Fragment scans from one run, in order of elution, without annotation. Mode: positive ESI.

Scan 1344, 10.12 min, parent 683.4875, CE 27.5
148.956 (23), 147.132 (24), 140.944 (21), 91.951 (100)

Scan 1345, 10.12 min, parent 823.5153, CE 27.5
755.531 (100), 513.308 (16), 448.283 (14), 167.981 (11), 91.950 (35)

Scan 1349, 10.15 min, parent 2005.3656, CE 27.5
1171.459 (60), 1087.718 (55), 663.460 (96), 607.393 (100), 551.333 (96), 495.275 (55), 484.384 (54), 346.604 (40), 337.690 (42), 312.148 (44), 245.900 (52), 176.811 (36), 170.198 (36), 153.863 (30), 144.171 (27), 139.685 (29)

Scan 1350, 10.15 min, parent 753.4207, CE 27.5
184.074 (100), 86.097 (3)

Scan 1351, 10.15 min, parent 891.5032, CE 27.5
869.820 (17), 757.884 (20), 755.534 (100), 524.305 (18), 314.249 (19), 172.993 (15), 104.055 (13), 91.954 (54)

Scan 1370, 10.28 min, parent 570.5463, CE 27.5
570.550 (60), 554.899 (37), 207.129 (35), 116.981 (32), 95.086 (52), 91.951 (100), 83.086 (42), 81.070 (33), 71.086 (40), 69.095 (30)

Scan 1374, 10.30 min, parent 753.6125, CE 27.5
184.074 (100), 86.097 (3)

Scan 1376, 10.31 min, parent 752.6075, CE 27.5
184.074 (100), 86.097 (3)

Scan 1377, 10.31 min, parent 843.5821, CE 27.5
800.557 (5), 778.805 (5), 775.600 (27), 716.524 (40), 633.808 (4), 592.531 (65), 570.548 (30), 486.296 (4), 412.164 (4), 293.881 (4), 146.982 (100), 91.949 (13), 86.097 (40)

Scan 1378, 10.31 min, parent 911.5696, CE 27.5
775.596 (36), 716.531 (42), 592.526 (81), 570.552 (36), 146.983 (100), 91.954 (83), 86.097 (33), 85.112 (20), 70.013 (20)

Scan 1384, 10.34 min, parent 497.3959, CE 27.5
497.398 (100), 422.819 (2), 277.971 (2), 91.952 (7), 61.896 (1), 53.903 (1)

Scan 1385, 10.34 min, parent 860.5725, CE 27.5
831.441 (21), 775.605 (27), 596.073 (21), 592.530 (48), 370.167 (24), 270.716 (19), 146.983 (59), 91.952 (100), 86.096 (18), 67.074 (17)

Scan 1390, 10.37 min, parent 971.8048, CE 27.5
497.398 (100), 155.057 (4), 130.037 (3), 91.953 (7)

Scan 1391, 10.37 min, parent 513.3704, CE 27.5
483.848 (69), 432.553 (57), 310.261 (63), 219.719 (56), 110.405 (53), 91.952 (100), 64.423 (56), 53.362 (46), 51.635 (41), 51.470 (49), 50.257 (51)

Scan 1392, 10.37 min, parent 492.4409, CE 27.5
396.042 (57), 344.083 (49), 335.119 (58), 311.094 (51), 238.169 (56), 91.954 (77), 91.949 (100)

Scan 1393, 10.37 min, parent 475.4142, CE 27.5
339.155 (100), 225.911 (29), 199.053 (34), 91.953 (53), 89.937 (30), 78.108 (30), 62.982 (57)

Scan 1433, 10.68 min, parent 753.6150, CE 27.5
184.074 (100), 86.097 (4)

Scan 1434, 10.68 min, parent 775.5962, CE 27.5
716.522 (9), 592.532 (43), 570.549 (23), 252.176 (5), 146.982 (100), 121.887 (5), 99.851 (5), 91.955 (9), 91.949 (12), 86.097 (32), 86.092 (6), 80.039 (4), 54.944 (3)

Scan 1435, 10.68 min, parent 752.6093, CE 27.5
695.629 (2), 444.153 (2), 184.074 (100), 91.953 (7), 86.097 (3)

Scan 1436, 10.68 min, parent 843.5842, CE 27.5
775.601 (23), 716.520 (26), 592.529 (80), 570.546 (39), 537.663 (14), 284.737 (14), 146.982 (100), 91.952 (61), 86.097 (28)

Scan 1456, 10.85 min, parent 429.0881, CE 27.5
359.029 (100), 167.056 (33), 143.127 (17), 91.950 (31), 91.058 (56)

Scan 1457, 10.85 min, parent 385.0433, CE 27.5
227.196 (83), 160.875 (73), 91.951 (100), 76.061 (72), 66.075 (68), 56.065 (60), 52.944 (57)

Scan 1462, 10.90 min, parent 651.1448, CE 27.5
579.238 (36), 494.433 (34), 464.336 (33), 440.914 (32), 359.029 (91), 239.097 (67), 225.044 (36), 167.055 (55), 127.014 (32), 91.953 (100), 91.058 (57), 73.047 (36)

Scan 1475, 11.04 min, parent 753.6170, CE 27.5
184.074 (100), 86.097 (3)

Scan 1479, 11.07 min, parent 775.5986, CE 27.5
607.218 (10), 592.528 (25), 570.551 (17), 476.378 (11), 454.867 (9), 350.351 (9), 146.982 (100), 91.949 (30), 86.097 (33)

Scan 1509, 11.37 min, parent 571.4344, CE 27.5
571.434 (100), 486.368 (42), 471.345 (21), 231.071 (8), 91.954 (15), 91.949 (15), 50.054 (6)

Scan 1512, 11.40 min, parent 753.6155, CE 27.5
184.074 (100), 86.097 (3)

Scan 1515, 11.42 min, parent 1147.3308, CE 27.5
909.283 (19), 701.540 (21), 561.905 (17), 539.100 (18), 461.803 (17), 424.332 (19), 385.806 (20), 360.030 (22), 359.027 (20), 355.070 (36), 299.064 (19), 285.012 (27), 125.955 (16), 100.031 (17), 91.952 (100)

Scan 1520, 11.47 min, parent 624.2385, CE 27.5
365.212 (38), 239.097 (85), 225.044 (53), 91.955 (58), 91.949 (100), 54.011 (32)

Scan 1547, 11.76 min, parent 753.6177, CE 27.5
184.074 (100), 86.097 (5)

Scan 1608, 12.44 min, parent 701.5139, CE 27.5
701.515 (100), 554.042 (9), 305.184 (8), 247.734 (8), 222.218 (8), 159.133 (9), 116.013 (8), 91.953 (27), 83.927 (9)

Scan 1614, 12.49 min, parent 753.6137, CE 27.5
184.074 (100), 91.951 (5), 86.097 (3)

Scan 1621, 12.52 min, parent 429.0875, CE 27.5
359.030 (100), 282.328 (27), 167.056 (33), 133.090 (29), 91.950 (63), 91.058 (65), 77.009 (24), 69.943 (25), 53.074 (29)

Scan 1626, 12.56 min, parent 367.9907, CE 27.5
317.083 (66), 147.244 (58), 111.908 (55), 103.613 (59), 92.555 (62), 91.952 (100), 86.394 (63), 81.853 (50), 80.255 (49), 79.380 (54)

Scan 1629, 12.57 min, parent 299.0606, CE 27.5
299.062 (100), 205.209 (49), 171.908 (45), 155.071 (55), 106.890 (44), 104.008 (42), 91.952 (64)

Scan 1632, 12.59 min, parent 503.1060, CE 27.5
465.021 (10), 415.032 (20), 359.029 (16), 344.977 (25), 302.281 (10), 299.062 (100), 281.052 (12), 239.097 (28), 167.056 (58), 149.045 (22), 91.953 (33), 91.058 (35), 57.921 (7)

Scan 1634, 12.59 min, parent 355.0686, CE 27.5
324.819 (35), 285.012 (100), 101.037 (35), 91.952 (95), 91.058 (93)

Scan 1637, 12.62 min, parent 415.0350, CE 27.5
355.071 (81), 285.012 (45), 229.912 (46), 91.953 (68), 91.058 (100), 67.930 (40)

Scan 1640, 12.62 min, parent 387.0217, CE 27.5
271.411 (68), 214.667 (67), 148.236 (61), 116.905 (70), 91.953 (100), 91.222 (65), 80.083 (58), 57.455 (56)

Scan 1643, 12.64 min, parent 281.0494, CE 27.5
253.875 (64), 91.953 (100), 70.024 (69), 62.002 (56)

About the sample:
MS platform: Thermo Q Exactive Orbitrap
Run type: blank
Dataset: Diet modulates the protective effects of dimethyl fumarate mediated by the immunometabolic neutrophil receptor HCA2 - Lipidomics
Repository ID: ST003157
